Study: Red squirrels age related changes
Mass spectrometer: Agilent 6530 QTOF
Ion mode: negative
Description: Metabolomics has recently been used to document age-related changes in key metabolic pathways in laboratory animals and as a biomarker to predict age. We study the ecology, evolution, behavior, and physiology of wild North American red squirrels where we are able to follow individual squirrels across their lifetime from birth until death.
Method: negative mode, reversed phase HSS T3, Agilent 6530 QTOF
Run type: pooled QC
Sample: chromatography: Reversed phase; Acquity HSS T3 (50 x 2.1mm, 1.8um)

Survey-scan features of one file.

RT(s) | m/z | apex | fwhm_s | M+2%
1303 | 433.292 | 1.6e3 | 3 | -
1303 | 545.240 | 1.5e3 | 3 | -
1303 | 982.991 | 1.5e3 | 239 | -
1303 | 850.522 | 1.4e3 | 3 | -
1303 | 407.275 | 1.3e3 | 6 | -
1303 | 269.211 | 2.2e3 | 5 | -
1304 | 277.145 | 6.1e3 | 3 | -
1304 | 467.302 | 4.3e3 | 4 | -
1304 | 535.329 | 2.2e3 | 4 | -
1304 | 381.178 | 1.6e3 | 5 | -
1304 | 405.266 | 1.6e3 | 4 | -
1304 | 457.276 | 1.4e3 | 4 | -
1305 | 401.233 | 3.5e3 | 3 | -
1305 | 223.171 | 3.2e3 | 3 | -
1305 | 542.254 | 1.4e3 | 4 | -
1305 | 163.897 | 1.7e3 | 25 | -
1305 | 365.142 | 1.4e3 | 6 | -
1306 | 102.953 | 1.9e3 | 8 | -
1306 | 242.944 | 1.9e3 | 35 | -
1306 | 433.300 | 1.6e3 | 8 | -
1306 | 538.315 | 7.4e3 | 6 | 9
1306 | 379.252 | 4.8e3 | 3 | -
1306 | 407.280 | 3.4e3 | 4 | -
1306 | 299.152 | 1.8e3 | 14 | -
1306 | 528.287 | 1.6e3 | 7 | -
1307 | 299.223 | 7.5e3 | 3 | -
1307 | 477.253 | 4.9e3 | 5 | -
1307 | 180.973 | 1.8e3 | 9 | -
1307 | 553.409 | 2.1e3 | 4 | -
1307 | 119.909 | 1.8e3 | 17 | -
1308 | 427.262 | 7.2e3 | 3 | -
1308 | 437.290 | 5.4e3 | 3 | -
1308 | 459.273 | 4.8e3 | 3 | -
1308 | 429.261 | 2.8e3 | 4 | -
1308 | 117.928 | 2.5e3 | 47 | -
1308 | 381.260 | 1.7e3 | 10 | -
1309 | 555.426 | 6.0e3 | 3 | -
1309 | 134.894 | 4.3e3 | 38 | -
1309 | 436.201 | 2.3e3 | 3 | -
1309 | 623.378 | 2.3e3 | 4 | -
1309 | 396.218 | 1.7e3 | 5 | -
1310 | 586.315 | 6.7e3 | 4 | -
1310 | 355.203 | 4.8e3 | 3 | 38
1310 | 446.230 | 4.2e3 | 3 | -
1310 | 450.264 | 3.1e3 | 3 | -
1310 | 387.215 | 2.6e3 | 4 | -
1310 | 433.218 | 2.1e3 | 5 | -
1310 | 403.136 | 1.9e3 | 4 | -
1310 | 478.169 | 1.5e3 | 3 | 35
1310 | 333.219 | 8.0e3 | 4 | 44
1310 | 245.176 | 6.5e3 | 3 | -
1310 | 421.328 | 5.7e3 | 3 | -
1310 | 335.145 | 4.7e3 | 3 | -
1310 | 550.314 | 3.8e3 | 3 | -
1310 | 320.067 | 3.6e3 | 3 | -
1310 | 257.129 | 3.5e3 | 4 | -
1310 | 399.346 | 3.1e3 | 2 | -
1310 | 579.422 | 3.0e3 | 4 | -
1310 | 501.271 | 2.8e3 | 4 | -
1310 | 380.167 | 2.7e3 | 5 | -
1310 | 359.220 | 2.4e3 | 3 | -
1310 | 551.305 | 2.1e3 | 3 | -
1310 | 293.245 | 2.0e3 | 3 | -
1310 | 331.216 | 2.0e3 | 7 | -
1310 | 325.117 | 1.4e3 | 4 | -
1311 | 895.557 | 5.0e3 | 3 | 16
1311 | 784.474 | 3.4e3 | 3 | -
1311 | 854.555 | 3.1e3 | 3 | -
1311 | 347.104 | 2.4e3 | 4 | 32
1311 | 519.400 | 2.0e3 | 3 | -
1311 | 655.441 | 1.5e3 | 3 | -
1311 | 314.119 | 1.5e3 | 3 | -
1311 | 283.230 | 1.5e3 | 8 | -
1311 | 688.261 | 2.5e3 | 5 | 38
1311 | 882.547 | 1.6e3 | 6 | -
1311 | 852.463 | 1.3e3 | 3 | -
1312 | 502.294 | 8.5e3 | 4 | -
1312 | 120.996 | 7.6e3 | 3 | -
1312 | 698.291 | 5.5e3 | 4 | -
1312 | 878.522 | 5.2e3 | 3 | 25
1312 | 328.099 | 5.0e3 | 5 | -
1312 | 429.194 | 3.1e3 | 3 | -
1312 | 359.114 | 2.9e3 | 4 | -
1312 | 812.541 | 1.6e3 | 4 | -
1312 | 419.303 | 1.5e3 | 2 | -
1312 | 369.231 | 1.3e3 | 8 | -
1312 | 620.274 | 7.2e3 | 5 | 37
1312 | 243.196 | 4.0e3 | 4 | -
1312 | 692.273 | 2.6e3 | 4 | -
1312 | 284.225 | 1.8e3 | 4 | -
1312 | 766.279 | 1.6e3 | 5 | -
1312 | 516.288 | 1.5e3 | 4 | -
1313 | 649.264 | 3.6e3 | 6 | -
1313 | 497.291 | 1.9e3 | 2 | -
1314 | 542.251 | 3.9e3 | 4 | -
1314 | 449.151 | 2.8e3 | 3 | -
1314 | 574.188 | 2.2e3 | 3 | -
1314 | 411.071 | 1.8e3 | 3 | -
1314 | 852.471 | 4.2e3 | 3 | -
1314 | 331.223 | 2.7e3 | 5 | -
1314 | 269.211 | 2.2e3 | 8 | -
1314 | 967.580 | 2.2e3 | 4 | -
1314 | 952.483 | 1.3e3 | 3 | 49
1315 | 874.460 | 2.3e3 | 2 | -
1315 | 299.250 | 2.3e3 | 5 | -
1315 | 269.213 | 2.0e3 | 5 | -
1315 | 743.276 | 1.7e3 | 3 | -
1315 | 517.116 | 1.5e3 | 4 | -
1315 | 525.134 | 1.5e3 | 4 | -
1315 | 417.173 | 1.5e3 | 3 | -
1315 | 475.132 | 1.4e3 | 3 | -
1315 | 675.359 | 1.4e3 | 3 | -
1315 | 759.406 | 1.4e3 | 3 | -
1315 | 237.185 | 1.3e3 | 4 | -
1315 | 492.150 | 1.3e3 | 4 | -
1315 | 357.265 | 4.9e3 | 3 | -
1315 | 73.030 | 4.5e3 | 4 | -
1315 | 513.176 | 4.4e3 | 4 | -
1315 | 496.102 | 3.7e3 | 3 | -
1315 | 380.202 | 3.4e3 | 3 | -
1315 | 506.130 | 3.1e3 | 4 | -
1315 | 416.172 | 3.0e3 | 3 | -
1315 | 531.135 | 2.9e3 | 3 | -
1315 | 450.264 | 2.7e3 | 4 | -
1315 | 697.430 | 2.2e3 | 3 | -
1315 | 610.246 | 2.2e3 | 6 | -
1315 | 581.162 | 1.8e3 | 4 | -
1315 | 546.287 | 1.6e3 | 3 | -
1316 | 271.228 | 4.9e3 | 4 | -
1316 | 369.217 | 4.1e3 | 8 | -
1316 | 305.248 | 3.6e3 | 4 | -
1316 | 727.445 | 2.3e3 | 3 | -
1316 | 790.556 | 1.7e3 | 5 | -
1316 | 503.146 | 1.7e3 | 5 | -
1316 | 478.293 | 1.4e3 | 4 | -
1316 | 866.555 | 1.4e3 | 4 | -
1316 | 528.287 | 9.0e3 | 5 | 35
1316 | 606.304 | 4.0e3 | 6 | -
1316 | 285.243 | 3.4e3 | 8 | -
1316 | 842.553 | 2.1e3 | 2 | -
1316 | 155.108 | 1.9e3 | 3 | -
1317 | 371.222 | 3.8e3 | 4 | -
1317 | 309.172 | 3.4e3 | 14 | -
1317 | 401.253 | 1.9e3 | 4 | -
1317 | 432.287 | 1.3e3 | 4 | -
1317 | 475.303 | 7.8e3 | 3 | -
1317 | 467.307 | 2.4e3 | 4 | -
1317 | 497.292 | 1.9e3 | 2 | -
1318 | 433.295 | 6.1e3 | 4 | -
1318 | 431.291 | 4.1e3 | 3 | -
1318 | 309.174 | 3.0e3 | 5 | -
1318 | 102.948 | 1.8e3 | 3 | -
1318 | 479.335 | 1.4e3 | 3 | -
1318 | 293.214 | 2.1e3 | 4 | -
1318 | 465.295 | 1.6e3 | 4 | -
1319 | 487.307 | 3.2e3 | 3 | -
1319 | 296.231 | 2.2e3 | 5 | -
1319 | 451.304 | 1.3e3 | 4 | -
1319 | 690.278 | 2.6e3 | 3 | 44
1319 | 449.292 | 1.5e3 | 5 | -
1320 | 622.290 | 8.0e3 | 4 | 45
1320 | 700.306 | 6.7e3 | 4 | -
1320 | 768.294 | 2.3e3 | 4 | -
1320 | 762.275 | 1.7e3 | 4 | -
1320 | 453.157 | 1.6e3 | 4 | -
1320 | 704.244 | 1.3e3 | 7 | -
1320 | 619.418 | 1.3e3 | 5 | -
1320 | 718.265 | 1.2e3 | 3 | -
1320 | 504.310 | 7.6e3 | 4 | -
1320 | 694.288 | 3.5e3 | 3 | -
1320 | 712.262 | 1.6e3 | 5 | -
1321 | 836.542 | 1.5e3 | 4 | -
1321 | 129.936 | 3.9e3 | 7 | -
1321 | 361.238 | 3.4e3 | 6 | -
1321 | 899.587 | 1.5e3 | 3 | -
1321 | 257.211 | 1.3e3 | 3 | -
1321 | 179.056 | 1.3e3 | 11 | -
1322 | 317.213 | 4.2e3 | 3 | -
1322 | 279.230 | 1.7e3 | 5 | -
1322 | 718.280 | 1.5e3 | 3 | -
1322 | 544.267 | 7.4e3 | 3 | -
1322 | 337.239 | 5.8e3 | 3 | -
1322 | 594.304 | 5.6e3 | 4 | -
1322 | 173.926 | 4.6e3 | 8 | -
1322 | 674.275 | 3.8e3 | 3 | -
1322 | 957.595 | 3.8e3 | 3 | -
1322 | 660.262 | 3.2e3 | 4 | -
1322 | 314.120 | 2.9e3 | 3 | -
1322 | 163.897 | 2.6e3 | 14 | -
1322 | 576.206 | 2.6e3 | 4 | -
1322 | 724.304 | 2.1e3 | 4 | -
1322 | 953.566 | 2.0e3 | 3 | -
1322 | 98.939 | 2.0e3 | 15 | -
1322 | 662.289 | 1.8e3 | 4 | -
1322 | 466.297 | 1.7e3 | 8 | -
1322 | 598.248 | 1.7e3 | 4 | -
1323 | 646.290 | 2.9e3 | 4 | 48
1323 | 617.406 | 2.6e3 | 3 | -
1323 | 602.301 | 2.4e3 | 3 | -
1323 | 119.908 | 2.3e3 | 13 | -
